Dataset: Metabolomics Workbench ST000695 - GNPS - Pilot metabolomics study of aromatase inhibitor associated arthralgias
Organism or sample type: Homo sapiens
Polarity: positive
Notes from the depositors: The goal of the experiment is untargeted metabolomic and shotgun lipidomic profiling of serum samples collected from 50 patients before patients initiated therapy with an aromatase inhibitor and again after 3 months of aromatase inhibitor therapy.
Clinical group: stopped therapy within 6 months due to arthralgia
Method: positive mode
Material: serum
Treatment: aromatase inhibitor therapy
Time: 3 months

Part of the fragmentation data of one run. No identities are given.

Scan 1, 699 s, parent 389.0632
[195.0359,100]
[116.9683,27]
[371.0532,21]
[389.0635,6]
[134.9786,4]
[152.9891,2]
[329.0058,1]

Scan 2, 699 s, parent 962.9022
[962.9042,100]
[689.6396,31]
[663.6231,26]
[577.5168,26]
[661.6088,4]
[691.6518,4]
[605.5458,3]
[549.4846,2]
[717.6671,1]
[677.6396,1]
[945.8752,1]
[551.4961,1]
[579.5292,1]

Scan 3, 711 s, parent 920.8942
[647.6282,100]
[920.8904,77]
[621.6144,68]
[577.5147,15]
[903.8673,15]
[619.5986,12]
[649.6442,11]
[675.6581,8]
[549.4855,3]
[605.5477,2]
[369.3496,2]
[551.5004,1]
[623.5671,1]
[563.5322,1]

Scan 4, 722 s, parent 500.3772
[500.3766,100]
[483.3493,41]
[175.1322,10]
[117.0907,6]
[483.4385,6]
[440.1479,6]
[59.0514,5]
[233.1763,4]
[374.9762,4]
[195.0343,3]
[483.4198,3]
[291.2159,3]
[440.1662,2]
[437.1591,2]
[465.2957,2]
[357.1570,1]
[251.1854,1]
[192.9744,1]
[306.1666,1]

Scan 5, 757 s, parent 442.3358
[425.3099,100]
[442.3340,86]
[384.2348,19]
[117.0918,12]
[175.1323,11]
[382.1895,9]
[59.0519,9]
[357.1450,7]
[233.1731,6]
[384.3113,6]
[59.0632,5]
[406.2129,4]
[383.3260,4]
[251.1835,3]
[360.3199,3]
[195.0368,2]
[291.2158,2]
[360.1771,2]
[337.9765,2]
[424.3257,1]
[365.2007,1]

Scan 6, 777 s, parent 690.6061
[369.3507,100]
[690.6129,30]
[575.4916,4]
[161.1329,3]
[147.1200,2]
[673.4623,2]
[233.2211,2]
[215.1813,1]
[287.2719,1]
[217.0146,1]

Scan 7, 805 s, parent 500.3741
[500.3761,100]
[483.3503,43]
[117.0923,7]
[59.0531,7]
[175.1311,6]
[440.1599,5]
[374.9646,4]
[233.1770,4]
[483.4385,4]
[483.4255,3]
[440.1283,2]
[349.2688,2]
[195.0340,1]
[233.1681,1]
[115.0755,1]

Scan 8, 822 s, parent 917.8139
[917.8193,100]
[59.0631,5]
[832.5781,2]

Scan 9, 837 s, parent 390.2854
[196.0389,100]
[195.0354,97]
[116.9679,44]
[372.0562,41]
[117.9716,14]
[354.2618,10]
[355.2824,6]
[134.9784,6]
[279.2285,4]
[373.3084,4]
[372.2767,4]
[152.9887,4]
[330.0049,4]
[336.2544,3]
[135.9823,2]
[329.9587,2]
[373.2322,2]
[349.0600,2]
[328.9992,1]
[355.2487,1]
[355.0691,1]
[263.2319,1]
[261.2173,1]

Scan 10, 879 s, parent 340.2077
[340.2088,100]
[238.9977,11]
[217.0176,7]
[323.2047,6]
[322.1977,6]
[305.2469,4]
[59.0639,3]
[323.2528,2]
[98.9732,2]
[265.1792,1]
[59.0528,1]
[280.9518,1]
[247.1736,1]
[109.1026,1]
[189.1130,1]
[158.9963,1]

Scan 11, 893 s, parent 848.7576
[848.7610,100]
[575.4987,33]
[549.4828,30]
[577.5182,22]
[551.4966,7]
[603.5316,5]
[563.5018,2]
[790.6246,1]
[723.3384,1]
[548.4705,1]
[239.2416,1]

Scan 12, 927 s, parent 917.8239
[917.8201,100]
[59.0631,7]

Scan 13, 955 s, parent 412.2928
[217.0168,100]
[218.0208,97]
[395.2620,31]
[293.0023,18]
[232.9830,14]
[310.9761,12]
[371.1578,8]
[195.0357,8]
[87.0453,7]
[352.0446,5]
[59.0606,4]
[117.0915,4]
[250.9942,4]
[311.0147,4]
[59.0521,3]
[274.9333,3]
[175.1341,3]
[148.8871,3]
[203.1288,3]
[100.1126,3]
[367.2619,2]
[196.0374,2]
[337.2345,2]
[116.9695,2]
[115.0821,2]
[233.1749,1]
[352.0739,1]
[352.1639,1]

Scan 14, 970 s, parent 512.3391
[512.3381,100]
[451.9768,11]
[101.0611,11]
[195.0332,9]
[232.9938,4]
[217.1388,3]
[217.0203,1]

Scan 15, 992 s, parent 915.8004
[915.8095,100]
[721.4945,19]
[59.0631,7]
[721.5604,4]
[253.0887,4]

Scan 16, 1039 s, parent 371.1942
[195.0350,100]
[116.9684,44]
[329.0061,30]
[310.9908,29]
[371.1977,25]
[59.0638,17]
[268.9489,11]
[353.0429,6]
[268.2612,4]
[134.9777,4]
[184.8545,3]
[129.0560,3]
[208.8796,3]
[295.0023,2]
[232.9839,2]
[252.9536,2]
[354.3725,2]
[152.9879,2]
[192.8947,2]
[177.0159,2]
[190.8868,2]
[206.8921,1]
[114.9519,1]
[118.9853,1]

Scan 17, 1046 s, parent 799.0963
[411.0456,100]
[217.0174,58]
[605.0720,31]
[799.0992,16]
[587.0580,6]
[393.0353,3]
[525.4745,1]
[553.5084,1]

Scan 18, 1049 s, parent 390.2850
[195.0358,100]
[196.0393,99]
[116.9679,43]
[372.0575,42]
[117.9712,14]
[354.2623,9]
[134.9784,6]
[355.2819,6]
[152.9889,5]
[330.0104,4]
[279.2296,4]
[373.3150,4]
[336.2548,3]
[372.2739,3]
[329.9595,2]
[349.0596,2]
[243.2055,2]
[135.9830,2]
[261.2225,1]
[373.2455,1]
[196.0972,1]
[355.0711,1]
[355.2423,1]
[349.1756,1]

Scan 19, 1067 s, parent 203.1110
[101.0091,100]
[82.9988,89]
[143.0555,58]
[161.9674,46]
[143.0194,28]
[161.0665,21]
[203.1096,18]
[119.0186,16]
[102.9549,14]
[120.9666,12]
[61.9306,9]
[111.0041,9]
[161.0284,8]
[120.9414,8]
[117.9797,5]
[162.0079,5]
[130.9604,4]
[142.9292,3]
[101.9506,3]
[173.1087,3]
[186.1245,3]
[185.1150,3]
[138.9508,2]
[84.0029,2]
[168.1039,2]
[144.0560,1]
[179.9800,1]
[148.9508,1]
